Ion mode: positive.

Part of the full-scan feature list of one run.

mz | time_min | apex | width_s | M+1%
327.177 | 5.18 | 7.2e3 | 3 | -
429.230 | 5.18 | 5.9e3 | 3 | -
245.144 | 5.18 | 5.2e3 | 4 | -
227.646 | 5.18 | 5.1e3 | 3 | -
256.299 | 5.19 | 5.9e3 | 3 | -
177.955 | 5.20 | 4.2e3 | 4 | -
228.270 | 5.20 | 5.4e3 | 3 | -
231.250 | 5.21 | 6.2e3 | 2 | -
232.930 | 5.21 | 6.2e3 | 4 | -
382.294 | 5.21 | 4.9e3 | 2 | -
597.268 | 5.23 | 1.4e4 | 3 | 33
184.002 | 5.23 | 1.2e4 | 105 | -
218.151 | 5.25 | 5.2e3 | 5 | 15
128.019 | 5.26 | 9.6e3 | 69 | -
185.114 | 5.27 | 6.4e3 | 29 | -
272.936 | 5.28 | 8.6e3 | 11 | -
238.216 | 5.28 | 5.1e3 | 3 | -
761.299 | 5.30 | 1.0e4 | 4 | 40
475.170 | 5.30 | 8.0e3 | 3 | 25
134.117 | 5.30 | 5.6e3 | 114 | -
400.129 | 5.30 | 4.4e3 | 4 | 55
369.314 | 5.32 | 4.4e3 | 3 | -
272.933 | 5.33 | 8.3e3 | 5 | -
324.238 | 5.33 | 4.8e3 | 2 | -
168.030 | 5.35 | 6.4e3 | 3 | -
301.130 | 5.35 | 5.3e3 | 1 | -
218.151 | 5.36 | 4.9e3 | 10 | -
605.547 | 5.39 | 4.3e3 | 19 | -
358.295 | 5.40 | 1.7e4 | 3 | 20
147.038 | 5.41 | 4.2e3 | 8 | -
437.193 | 5.41 | 2.0e4 | 3 | 23
255.945 | 5.41 | 1.1e4 | 8 | -
415.210 | 5.41 | 7.3e3 | 3 | 24
453.166 | 5.41 | 6.5e3 | 5 | 23
215.093 | 5.42 | 5.3e3 | 41 | -
429.368 | 5.43 | 1.9e4 | 3 | 27
346.197 | 5.44 | 1.8e4 | 3 | 18
272.933 | 5.44 | 7.6e3 | 2 | -
337.167 | 5.44 | 4.7e3 | 2 | 45
459.465 | 5.45 | 2.2e4 | 2 | -
159.076 | 5.45 | 6.3e3 | 3 | -
307.126 | 5.45 | 5.9e3 | 3 | -
325.137 | 5.45 | 5.4e3 | 2 | 19
238.611 | 5.45 | 4.8e3 | 3 | -
482.320 | 5.45 | 4.5e3 | 3 | 35
293.206 | 5.45 | 4.3e3 | 2 | -
230.122 | 5.45 | 4.2e3 | 2 | -
272.936 | 5.46 | 6.9e3 | 2 | -
168.029 | 5.46 | 5.0e3 | 4 | -
301.131 | 5.47 | 5.2e3 | 2 | -
288.200 | 5.47 | 1.1e4 | 2 | 18
337.234 | 5.49 | 6.8e3 | 4 | 21
303.306 | 5.49 | 6.1e3 | 3 | -
293.209 | 5.49 | 6.1e3 | 4 | 18
605.544 | 5.49 | 4.4e3 | 4 | -
468.306 | 5.50 | 1.2e4 | 3 | 24
457.231 | 5.51 | 1.3e4 | 3 | 26
225.090 | 5.51 | 1.2e4 | 3 | 16
88.951 | 5.51 | 2.1e4 | 2 | -
318.877 | 5.51 | 1.4e4 | 2 | -
316.055 | 5.51 | 1.2e4 | 2 | -
100.111 | 5.51 | 4.4e3 | 1 | -
77.038 | 5.51 | 4.1e3 | 1 | -
539.210 | 5.52 | 1.1e4 | 3 | 26
272.936 | 5.52 | 8.0e3 | 6 | -
165.047 | 5.52 | 5.2e3 | 21 | 21
255.945 | 5.53 | 1.1e4 | 45 | -
318.299 | 5.53 | 7.8e3 | 3 | -
459.378 | 5.54 | 6.9e3 | 2 | 33
256.171 | 5.55 | 1.2e4 | 3 | 21
167.013 | 5.55 | 1.4e4 | 113 | -
73.532 | 5.55 | 4.4e3 | 113 | -
288.200 | 5.57 | 1.5e4 | 3 | 17
185.115 | 5.57 | 6.2e3 | 38 | -
237.002 | 5.57 | 5.1e3 | 3 | -
455.382 | 5.58 | 9.4e3 | 3 | 28
239.966 | 5.58 | 8.6e3 | 69 | -
279.092 | 5.59 | 8.1e3 | 9 | -
126.991 | 5.59 | 5.0e3 | 6 | -
272.933 | 5.61 | 7.5e3 | 3 | -
382.316 | 5.61 | 1.4e4 | 3 | 20
175.133 | 5.61 | 6.7e3 | 3 | -
149.060 | 5.62 | 1.6e4 | 3 | 12
321.133 | 5.62 | 1.2e4 | 4 | 17
104.108 | 5.62 | 2.9e4 | 4 | -
552.255 | 5.62 | 7.3e3 | 3 | -
262.637 | 5.62 | 5.1e3 | 3 | -
295.607 | 5.62 | 4.6e3 | 2 | -
253.633 | 5.63 | 2.7e4 | 3 | 25
490.290 | 5.63 | 1.1e4 | 3 | 22
237.002 | 5.63 | 4.9e3 | 6 | -
236.640 | 5.64 | 7.6e3 | 3 | -
350.254 | 5.65 | 4.3e3 | 10 | -
272.936 | 5.66 | 7.8e3 | 5 | -
278.641 | 5.66 | 4.8e3 | 3 | -
518.322 | 5.67 | 1.6e4 | 3 | 27
218.151 | 5.67 | 4.3e3 | 8 | -
228.270 | 5.68 | 6.2e3 | 1 | -
278.638 | 5.68 | 5.5e3 | 3 | -
236.999 | 5.68 | 4.8e3 | 2 | -
